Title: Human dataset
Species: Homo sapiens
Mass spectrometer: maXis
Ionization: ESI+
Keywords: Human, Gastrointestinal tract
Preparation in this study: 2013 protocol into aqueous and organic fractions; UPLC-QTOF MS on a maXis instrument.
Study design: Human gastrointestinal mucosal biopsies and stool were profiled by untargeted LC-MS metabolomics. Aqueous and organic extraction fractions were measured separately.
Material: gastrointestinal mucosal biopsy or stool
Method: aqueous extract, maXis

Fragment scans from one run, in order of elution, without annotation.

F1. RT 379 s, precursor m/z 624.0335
622.0291 999
540.0051 137
477.9886 58
558.0148 40
475.9895 37
393.9697 31

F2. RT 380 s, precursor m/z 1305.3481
159.0911 999
392.1517 406
505.2425 384
244.0963 374
160.0965 343
250.1178 298
227.0646 294
393.1511 264
136.0755 239
718.3585 236
262.1047 218
401.1829 214
187.1065 213
214.1161 206

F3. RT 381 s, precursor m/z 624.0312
622.0281 999
540.0052 123
477.9876 52
558.0137 46
393.9706 31

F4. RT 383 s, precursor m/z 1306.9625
159.0903 999
130.0651 375
278.1110 342
250.1166 325
244.0897 314
173.1264 202
328.1897 187
228.1337 183
272.1744 172
619.2800 172
230.0707 169
202.0828 168
187.1089 160
300.1702 159

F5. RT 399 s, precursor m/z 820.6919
129.1018 999
136.0761 472
173.1301 423
618.8198 308
242.1459 292
212.0995 258
224.1730 258
102.0501 236
101.0723 234
242.1827 232
110.0758 219
141.0618 217
187.1406 212
763.4072 210

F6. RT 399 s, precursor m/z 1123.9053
120.0800 999
136.0764 563
129.0998 522
173.1258 367
191.1134 345
110.0697 323
631.5788 323
272.1043 319
898.9510 319
270.1079 311
649.3408 309
284.1189 295
588.3399 295
157.0577 273

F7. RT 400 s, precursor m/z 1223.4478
120.0798 999
129.1017 936
656.8284 490
284.1248 391
136.0762 386
632.0612 347
110.0710 332
226.1554 306
731.1631 289
249.1240 272
693.1026 268
159.0927 267
581.7883 252
203.1038 239

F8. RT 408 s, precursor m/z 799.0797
129.1024 999
110.0707 644
136.0758 454
120.0818 346
235.1118 333
159.0920 326
183.1081 286
357.1847 277
169.0975 275
240.1332 259
185.1400 250
528.2867 247
104.0518 236
313.1245 225

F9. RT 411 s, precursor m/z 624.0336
622.0282 999
540.0058 144
477.9889 64
558.0136 50
475.9921 37
393.9713 37
455.9852 33

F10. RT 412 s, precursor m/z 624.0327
622.0284 999
540.0046 149
477.9877 46
475.9935 44
558.0154 41
624.0318 35
455.9873 34
393.9695 33

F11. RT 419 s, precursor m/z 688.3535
110.0708 999
120.0807 861
129.1022 831
169.0961 649
159.0906 447
283.1438 389
136.0767 385
181.1103 329
237.1337 329
209.1039 323
238.1170 318
384.2138 312
212.1033 306
341.1830 306

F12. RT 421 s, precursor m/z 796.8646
120.0800 999
110.0718 872
129.1011 696
136.0755 618
173.1300 343
159.0910 340
185.1646 337
209.1024 337
284.1262 328
298.1375 328
157.1324 310
181.1086 310
121.0813 291
300.1917 283
